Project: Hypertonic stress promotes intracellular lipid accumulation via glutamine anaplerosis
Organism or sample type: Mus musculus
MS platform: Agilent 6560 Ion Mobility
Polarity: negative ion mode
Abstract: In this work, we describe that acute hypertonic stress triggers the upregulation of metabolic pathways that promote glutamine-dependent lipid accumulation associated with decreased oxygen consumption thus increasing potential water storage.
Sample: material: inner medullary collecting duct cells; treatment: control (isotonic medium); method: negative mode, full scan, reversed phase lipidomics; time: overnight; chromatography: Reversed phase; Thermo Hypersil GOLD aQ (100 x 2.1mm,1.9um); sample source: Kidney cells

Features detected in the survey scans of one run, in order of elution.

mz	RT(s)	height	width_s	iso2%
214.9949	684	7.8e3	21	-
351.0066	685	1.5e4	64	-
357.0029	685	1.3e4	15	-
307.0035	685	1.3e4	64	-
417.0124	685	1.2e4	64	-
333.0084	685	1.2e4	64	-
601.0294	685	1.1e4	67	-
447.0174	685	1.1e4	65	-
276.9976	685	1.1e4	39	-
427.0144	685	1.1e4	65	-
393.0101	685	1.0e4	64	-
283.0032	685	1.0e4	6	-
457.0166	685	9.9e3	51	-
825.0496	685	9.9e3	65	-
699.0385	685	9.6e3	66	-
591.0317	685	9.6e3	16	-
885.0560	685	7.6e3	17	-
816.5020	686	1.7e4	11	-
487.0190	686	1.3e4	66	-
204.9904	686	1.3e4	65	-
497.0207	686	1.2e4	64	-
469.0192	686	1.1e4	66	-
301.0040	686	1.1e4	51	-
397.0114	686	1.1e4	56	-
757.5019	686	1.0e4	9	-
241.0049	686	1.0e4	26	-
429.0155	686	9.5e3	23	-
335.0058	686	9.4e3	27	-
276.9921	686	9.4e3	16	-
779.0462	686	9.2e3	63	-
231.0028	686	9.0e3	20	-
252.9906	686	7.9e3	39	-
401.0095	687	1.4e4	66	-
286.9989	687	1.2e4	58	-
353.0073	687	1.2e4	64	-
441.0126	687	1.1e4	61	-
611.0304	687	1.1e4	65	-
589.0298	687	1.1e4	65	-
381.0079	687	1.1e4	26	-
595.0269	687	1.0e4	66	-
501.0225	687	1.0e4	17	-
593.0294	687	1.0e4	66	-
329.0050	687	9.8e3	63	-
707.0394	687	9.7e3	67	-
804.5183	687	9.6e3	9	-
337.0054	687	9.6e3	14	-
741.0402	687	9.5e3	48	-
547.5086	687	9.4e3	24	-
315.0054	687	9.2e3	58	-
688.4878	688	2.3e4	10	-
540.4630	688	2.2e4	8	-
569.0259	688	1.2e4	66	-
515.0207	688	1.2e4	65	-
343.0047	688	1.0e4	18	-
375.0067	688	1.0e4	40	-
725.0404	688	9.9e3	68	-
533.0244	688	9.2e3	22	-
806.4993	688	8.8e3	15	-
859.0522	688	8.2e3	66	-
311.0050	688	7.7e3	23	-
260.9959	688	7.6e3	21	-
465.0166	689	1.3e4	66	-
435.0126	689	1.3e4	65	-
298.9949	689	1.2e4	10	-
1478.0455	689	1.1e4	11	-
519.0230	689	1.1e4	66	-
925.5050	689	1.1e4	8	-
244.9973	689	1.1e4	16	-
545.0233	689	1.1e4	68	-
367.0082	689	9.9e3	61	-
787.0454	689	9.5e3	60	-
743.0423	689	9.4e3	49	-
807.0475	689	9.3e3	67	-
257.0030	689	9.2e3	49	-
299.0126	689	8.5e3	10	-
232.9844	689	8.2e3	18	-
224.9980	690	1.1e4	52	-
517.0203	690	1.0e4	66	-
1587.0490	691	1.2e4	8	58
289.0071	691	1.1e4	63	-
827.5540	691	1.0e4	21	-
791.5199	691	9.6e3	25	-
266.9877	691	8.5e3	9	-
915.0569	691	7.8e3	68	-
905.0558	691	7.8e3	60	-
733.5034	691	7.7e3	16	-
535.5080	691	7.6e3	15	-
623.5618	692	1.9e4	51	-
714.5054	692	1.8e4	34	-
1504.0581	692	1.5e4	20	46
451.0171	692	1.1e4	12	-
337.0016	692	1.1e4	6	-
855.0515	692	8.7e3	69	-
664.4188	693	1.5e4	9	-
395.0101	693	1.2e4	58	-
230.9868	693	1.0e4	20	-
615.0306	693	1.0e4	67	-
439.0133	693	9.8e3	64	-
681.0351	693	8.9e3	67	-
210.9999	693	7.8e3	8	-
1613.0617	694	1.8e4	10	53
694.4303	694	1.4e4	7	-
419.0131	694	1.1e4	66	-
553.0264	694	1.0e4	35	-
911.5531	694	1.0e4	18	-
475.0180	694	1.0e4	65	-
693.4694	694	9.3e3	6	-
833.0495	694	8.9e3	68	-
871.0553	694	8.2e3	24	-
212.9980	694	7.6e3	19	-
951.5202	695	2.1e4	10	-
341.0048	695	1.5e4	64	-
687.0380	695	1.1e4	65	-
623.0322	695	1.0e4	67	-
757.0431	695	9.6e3	68	-
639.0331	695	9.3e3	56	-
617.0271	695	9.2e3	7	-
767.0455	695	9.0e3	69	-
263.0029	695	8.7e3	47	-
853.5663	695	8.3e3	8	-
339.3268	696	1.9e4	6	-
563.0245	696	1.1e4	46	-
421.0131	696	1.1e4	64	-
577.0273	696	1.1e4	67	-
693.0367	696	1.0e4	67	-
379.0086	696	1.0e4	65	-
777.0436	696	9.9e3	60	-
521.0221	696	9.6e3	64	-
829.0512	696	8.5e3	38	-
455.0153	697	1.3e4	64	-
643.0337	697	1.1e4	67	-
559.0264	697	1.1e4	69	-
242.9871	697	1.0e4	6	-
679.0360	697	9.5e3	68	-
557.0283	697	9.4e3	29	-
843.0508	697	9.0e3	64	-
1144.9252	697	8.2e3	50	-
266.9994	697	7.9e3	8	-
381.0066	698	1.2e4	42	-
665.0369	698	1.1e4	29	-
509.0224	698	1.1e4	65	-
705.0394	698	1.0e4	66	-
425.0123	698	9.8e3	64	-
791.0456	698	9.6e3	67	-
639.0363	698	9.4e3	25	-
817.0493	698	9.1e3	67	-
713.0393	698	8.9e3	67	-
531.0204	699	1.2e4	66	-
413.0112	699	1.2e4	65	-
431.0116	699	1.2e4	33	-
264.9948	699	1.1e4	29	-
609.0305	699	1.1e4	67	-
453.0153	699	1.1e4	63	-
459.0177	699	1.0e4	66	-
773.0443	699	1.0e4	66	-
647.0324	699	9.6e3	65	-
875.0540	699	8.0e3	63	-
881.0548	699	7.9e3	68	-
893.0552	699	7.8e3	69	-
726.5299	700	1.6e4	6	-
848.5497	700	1.5e4	21	-
319.0022	700	1.4e4	66	-
377.0094	700	1.0e4	65	-
343.0064	700	9.9e3	16	-
485.0180	700	9.8e3	30	-
635.0328	700	9.6e3	67	-
663.0339	700	9.4e3	66	-
785.0465	700	9.4e3	68	-
717.0412	700	9.3e3	69	-
272.9961	700	8.4e3	12	-
228.9908	700	8.2e3	36	-
295.0034	700	8.2e3	10	-
305.0201	700	8.1e3	27	-
895.0564	700	7.9e3	42	-
945.0599	700	7.8e3	58	-
251.0026	700	7.7e3	7	-
621.5773	701	1.5e4	41	-
331.0016	701	1.2e4	64	-
761.0438	701	9.1e3	67	-
811.0487	701	9.0e3	67	-
885.0548	701	8.7e3	42	-
813.0489	701	8.4e3	65	-
907.0557	701	7.8e3	59	-
527.0237	702	1.2e4	66	-
495.0193	702	1.1e4	67	-
867.5368	702	1.1e4	14	-
591.0290	702	1.1e4	49	-
657.0351	702	1.1e4	31	-
721.0415	702	1.0e4	53	-
645.0314	702	9.9e3	64	-
335.0052	702	9.7e3	43	-
731.0406	702	9.6e3	65	-
279.0029	702	9.6e3	38	-
669.0320	702	9.6e3	16	-
900.5752	702	8.5e3	5	-
816.5009	702	7.9e3	5	-
917.0569	702	7.8e3	65	-
919.0566	702	7.7e3	58	-
965.0606	702	7.6e3	57	-
619.5657	703	1.8e4	31	-
